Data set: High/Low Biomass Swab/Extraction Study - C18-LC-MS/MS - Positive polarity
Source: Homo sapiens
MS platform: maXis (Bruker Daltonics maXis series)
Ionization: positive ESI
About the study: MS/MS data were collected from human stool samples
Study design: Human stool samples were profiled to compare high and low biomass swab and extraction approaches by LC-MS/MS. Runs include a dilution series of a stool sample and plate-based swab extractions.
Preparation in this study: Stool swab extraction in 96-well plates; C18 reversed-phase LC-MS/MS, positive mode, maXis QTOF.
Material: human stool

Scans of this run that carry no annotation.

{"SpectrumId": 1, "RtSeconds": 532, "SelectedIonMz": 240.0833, "peak_list": [[83.0829,0.477],[90.9786,0.449],[99.0466,0.495],[158.0793,0.431],[158.0966,0.504],[163.0712,0.844],[165.0741,0.495],[170.0721,0.376],[171.0562,0.596],[172.0983,1.000],[173.0976,0.504],[180.0569,0.523],[186.2235,0.569],[187.1172,0.449],[195.9992,0.542],[208.1221,0.532],[222.1262,0.422],[240.0844,0.917]]}

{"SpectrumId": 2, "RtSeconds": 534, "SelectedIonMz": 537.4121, "peak_list": [[137.1354,0.122],[140.1553,0.103],[180.1745,0.106],[199.1125,0.100],[201.0417,0.101],[255.1568,0.144],[256.1575,0.108],[261.1083,0.122],[278.2075,0.096],[305.1506,0.095],[351.2100,0.095],[354.4217,0.257],[469.3552,0.100],[489.2946,0.108],[535.3339,0.155],[535.3913,0.329],[535.4592,0.112],[537.4100,1.000]]}

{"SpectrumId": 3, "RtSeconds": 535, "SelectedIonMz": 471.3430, "peak_list": [[129.1007,0.198],[143.0750,0.391],[172.1034,0.271],[177.1557,0.193],[189.0808,0.235],[200.1435,0.243],[215.1055,0.321],[219.0968,0.263],[254.0987,0.193],[261.1126,0.638],[273.1340,0.230],[285.2253,0.214],[402.3062,0.193],[405.1746,0.198],[431.3201,0.222],[469.3383,0.259],[469.3745,0.428],[471.3456,1.000]]}

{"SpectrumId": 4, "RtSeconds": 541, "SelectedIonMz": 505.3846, "peak_list": [[97.0994,0.077],[113.1322,0.073],[144.1113,0.077],[167.0857,0.104],[189.0862,0.067],[261.1014,0.121],[268.1134,0.093],[365.1290,0.136],[373.2377,0.089],[416.0763,0.080],[435.2060,0.069],[459.3732,0.080],[464.4024,0.095],[482.1787,0.086],[502.3943,0.072],[502.5015,0.086],[503.3495,0.130],[505.3879,1.000]]}

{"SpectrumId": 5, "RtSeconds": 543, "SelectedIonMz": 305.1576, "peak_list": [[85.1014,0.181],[89.0567,0.173],[107.0478,0.109],[107.9631,0.148],[109.0628,0.142],[113.0583,0.050],[129.0919,0.161],[135.9508,0.095],[171.1399,0.161],[200.1185,0.170],[207.1229,0.109],[209.0904,0.123],[244.1107,0.123],[262.0928,0.106],[269.2219,0.097],[286.1767,0.100],[303.1401,0.123],[305.1575,1.000]]}

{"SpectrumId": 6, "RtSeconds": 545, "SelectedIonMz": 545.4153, "peak_list": [[173.1568,0.069],[175.1317,0.136],[184.8831,0.065],[214.1572,0.093],[244.1599,0.068],[249.1779,0.067],[261.1453,0.719],[262.1454,0.151],[278.8877,0.078],[307.1405,0.074],[337.1068,0.094],[349.2641,0.089],[365.1271,0.102],[382.2758,0.080],[444.2612,0.078],[502.4212,0.068],[543.3989,0.142],[545.4149,1.000]]}

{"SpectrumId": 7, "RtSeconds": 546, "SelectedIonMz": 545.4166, "peak_list": [[151.0769,0.113],[166.0925,0.136],[185.1346,0.111],[189.1108,0.143],[201.0473,0.141],[235.1262,0.136],[261.1473,0.603],[263.0170,0.120],[345.8874,0.111],[365.1352,0.116],[387.3577,0.125],[443.0886,0.131],[449.3294,0.116],[527.8928,0.116],[543.3981,0.274],[543.4161,0.120],[543.9092,0.147],[545.4178,1.000]]}

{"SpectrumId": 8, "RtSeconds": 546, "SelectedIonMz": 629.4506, "peak_list": [[81.0312,0.365],[115.1115,0.626],[116.1155,0.196],[117.0898,0.562],[129.0149,0.234],[173.1532,1.000],[174.1581,0.265],[176.8884,0.173],[185.1337,0.434],[197.1164,0.205],[214.1562,0.733],[231.1976,0.284],[233.1771,0.186],[243.1767,0.424],[269.7207,0.207],[272.1982,0.209],[301.2137,0.228],[627.4757,0.708]]}

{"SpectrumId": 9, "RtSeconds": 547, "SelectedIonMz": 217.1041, "peak_list": [[80.9492,0.299],[90.9711,0.247],[101.0612,0.126],[148.0739,0.287],[158.0839,0.333],[176.1040,0.299],[188.1087,0.287],[198.0898,0.287],[198.1878,0.270],[200.1181,0.190],[215.0835,0.391],[217.1055,1.000]]}

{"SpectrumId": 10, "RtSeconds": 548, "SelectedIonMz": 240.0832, "peak_list": [[87.0431,0.186],[105.0321,0.172],[136.0990,0.161],[139.0677,0.161],[151.0745,0.158],[156.1058,0.219],[158.0836,0.674],[159.0784,0.186],[163.0727,0.254],[172.0964,1.000],[174.0154,0.233],[194.9267,0.226],[195.1210,0.208],[198.2271,0.197],[205.1958,0.165],[225.1236,0.161],[235.9633,0.226],[240.0814,0.570]]}

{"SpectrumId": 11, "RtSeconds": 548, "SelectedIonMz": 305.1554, "peak_list": [[91.0508,0.061],[113.0540,0.070],[124.0370,0.068],[139.0373,0.059],[140.0730,0.073],[148.8613,0.059],[167.9942,0.053],[177.1028,0.076],[200.8615,0.088],[202.1512,0.069],[226.8032,0.059],[244.1788,0.062],[246.0963,0.049],[264.1017,0.082],[283.0670,0.053],[289.1505,0.058],[303.1458,0.059],[305.1582,1.000]]}

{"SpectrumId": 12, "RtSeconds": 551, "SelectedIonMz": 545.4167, "peak_list": [[89.0604,0.273],[130.0945,0.188],[159.1186,0.172],[195.1218,0.175],[201.2309,0.182],[214.1546,0.179],[261.1484,0.435],[267.1639,0.153],[276.1556,0.224],[289.1743,0.156],[334.1456,0.162],[366.1297,0.175],[399.3809,0.208],[447.3724,0.162],[480.4040,0.211],[542.3715,0.162],[543.3915,0.315],[545.4183,1.000]]}

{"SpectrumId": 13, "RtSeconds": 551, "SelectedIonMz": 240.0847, "peak_list": [[87.0436,0.257],[105.0352,0.421],[121.0986,0.460],[142.1538,0.329],[149.8406,0.441],[158.0807,0.382],[162.1044,0.342],[163.0753,0.382],[165.0822,0.263],[172.0958,1.000],[173.0976,0.309],[180.0706,0.335],[182.1899,0.355],[186.2240,0.250],[194.1420,0.474],[219.0763,0.355],[223.1116,0.263],[240.0847,0.415]]}

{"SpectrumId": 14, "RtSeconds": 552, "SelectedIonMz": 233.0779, "peak_list": [[87.0417,0.166],[107.9650,0.124],[131.0941,0.155],[148.0958,0.188],[154.0804,0.124],[158.0894,0.127],[172.0969,0.378],[173.1065,0.160],[176.0777,0.146],[188.0952,0.141],[190.0992,0.099],[190.1348,0.166],[190.9022,0.177],[193.0713,0.177],[214.1428,0.105],[215.1244,0.171],[230.1087,0.108],[233.0801,1.000]]}

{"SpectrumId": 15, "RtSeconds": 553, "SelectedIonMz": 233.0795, "peak_list": [[82.8894,0.211],[123.0450,0.215],[126.1006,0.229],[130.0884,0.301],[135.0807,0.215],[163.1010,0.130],[167.0552,0.170],[172.0989,0.413],[173.1097,0.265],[185.8879,0.161],[188.1155,0.161],[190.8981,0.188],[215.1365,0.197],[216.1408,0.260],[218.0772,0.184],[233.0809,1.000]]}

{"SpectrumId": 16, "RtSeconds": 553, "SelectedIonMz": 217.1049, "peak_list": [[80.9495,0.147],[82.9491,0.245],[95.0670,0.192],[101.0575,0.245],[137.0496,0.053],[147.0936,0.212],[158.0772,0.180],[174.1233,0.245],[175.1006,0.216],[200.1194,0.220],[201.0788,0.122],[202.1007,0.192],[217.1053,1.000]]}

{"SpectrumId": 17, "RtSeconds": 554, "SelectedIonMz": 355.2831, "peak_list": [[87.0400,0.071],[128.1068,0.079],[165.1105,0.092],[186.9249,0.097],[193.9013,0.119],[216.9213,0.120],[217.0801,0.071],[220.9729,0.082],[233.2230,0.071],[238.1187,0.111],[269.8651,0.071],[284.1381,0.076],[301.2809,0.070],[314.1848,0.076],[353.2072,0.090],[353.2586,0.084],[353.3542,0.230],[355.2820,1.000]]}

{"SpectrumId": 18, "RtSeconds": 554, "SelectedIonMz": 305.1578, "peak_list": [[90.9732,0.091],[136.0645,0.130],[181.1156,0.130],[183.2032,0.130],[188.0764,0.098],[190.1050,0.134],[218.1213,0.098],[220.9581,0.120],[229.1360,0.077],[234.9112,0.107],[247.1614,0.086],[261.1926,0.107],[278.1750,0.091],[284.0452,0.134],[287.2205,0.159],[303.1058,0.093],[303.1404,0.086],[305.1587,1.000]]}

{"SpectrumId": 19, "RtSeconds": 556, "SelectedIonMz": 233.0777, "peak_list": [[87.0420,0.603],[98.9181,0.234],[109.0751,0.263],[124.0901,0.292],[125.0932,0.187],[134.0747,0.234],[158.0793,0.316],[172.0977,0.661],[184.8777,0.181],[186.8863,0.374],[187.1256,0.216],[189.1299,0.281],[190.0580,0.374],[190.1183,0.234],[191.1148,0.357],[192.0862,0.380],[215.1301,0.152],[233.0780,1.000]]}

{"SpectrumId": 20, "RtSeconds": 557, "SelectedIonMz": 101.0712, "peak_list": [[96.7276,0.368],[101.0706,1.000]]}

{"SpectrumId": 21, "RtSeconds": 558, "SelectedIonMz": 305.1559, "peak_list": [[82.9454,0.123],[94.0653,0.136],[179.0981,0.111],[182.0932,0.131],[212.0995,0.159],[238.9074,0.100],[248.0934,0.156],[250.1331,0.120],[254.7926,0.136],[259.0118,0.078],[261.1858,0.103],[268.1527,0.145],[269.8582,0.117],[274.1109,0.089],[287.0617,0.095],[303.1455,0.195],[303.1988,0.103],[305.1565,1.000]]}

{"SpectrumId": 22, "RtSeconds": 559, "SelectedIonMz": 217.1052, "peak_list": [[123.0405,0.111],[134.0611,0.086],[134.0979,0.057],[137.0820,0.096],[144.1043,0.080],[150.1133,0.098],[158.0845,0.086],[158.1070,0.105],[178.1230,0.100],[217.1072,1.000]]}

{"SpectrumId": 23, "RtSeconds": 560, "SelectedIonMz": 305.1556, "peak_list": [[87.0415,0.097],[104.0104,0.123],[162.0963,0.085],[183.1164,0.104],[188.0920,0.116],[200.1065,0.097],[214.0929,0.130],[224.9471,0.102],[233.1401,0.158],[242.1011,0.123],[249.0802,0.092],[251.1964,0.085],[287.2395,0.135],[288.1028,0.118],[289.1397,0.080],[303.1301,0.128],[303.1737,0.083],[305.1568,1.000]]}

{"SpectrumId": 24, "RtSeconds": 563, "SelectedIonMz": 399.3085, "peak_list": [[123.1154,0.151],[162.9027,0.123],[165.1128,0.177],[168.0870,0.137],[169.0938,0.120],[175.1530,0.162],[179.1780,0.140],[184.8847,0.129],[206.8939,0.137],[212.0851,0.160],[284.9603,0.129],[297.9149,0.143],[304.1447,0.118],[333.2050,0.132],[338.1115,0.143],[361.3010,0.123],[397.1708,0.137],[399.3097,1.000]]}

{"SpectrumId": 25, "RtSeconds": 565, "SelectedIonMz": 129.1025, "peak_list": [[126.4130,0.025],[129.1033,1.000]]}

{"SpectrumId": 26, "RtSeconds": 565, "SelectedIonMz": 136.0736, "peak_list": [[103.9355,0.176],[136.0760,1.000]]}

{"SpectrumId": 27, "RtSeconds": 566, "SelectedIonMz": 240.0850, "peak_list": [[87.0435,0.632],[90.9769,0.380],[105.0337,0.294],[109.0793,0.344],[117.0891,0.386],[137.1472,0.282],[142.1538,0.294],[144.1042,0.264],[159.0809,0.307],[163.0778,0.276],[166.0824,0.386],[172.0948,1.000],[173.1039,0.276],[177.1293,0.325],[215.1536,0.258],[222.1296,0.344],[223.0967,0.117],[240.0819,1.000]]}

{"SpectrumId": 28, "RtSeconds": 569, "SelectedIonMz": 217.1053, "peak_list": [[80.9458,0.050],[82.9435,0.116],[101.0593,0.124],[117.0847,0.035],[123.0404,0.058],[135.0873,0.141],[158.0819,0.077],[174.1020,0.099],[176.0671,0.130],[176.1014,0.077],[178.0911,0.068],[181.1206,0.099],[199.1266,0.110],[199.1715,0.106],[200.1098,0.033],[217.1051,1.000]]}

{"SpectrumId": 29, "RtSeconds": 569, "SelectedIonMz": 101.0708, "peak_list": [[82.0676,0.029],[101.0708,1.000]]}

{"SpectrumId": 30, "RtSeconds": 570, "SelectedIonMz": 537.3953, "peak_list": [[95.0863,0.068],[101.0554,0.059],[119.0855,0.059],[246.0747,0.047],[283.1510,0.054],[337.1107,0.077],[338.1007,0.050],[339.1252,0.056],[365.1263,0.089],[411.3093,0.054],[411.7852,0.059],[425.9163,0.053],[469.9294,0.051],[475.2933,0.055],[491.4133,0.056],[534.4203,0.112],[535.4682,0.071],[537.3948,1.000]]}
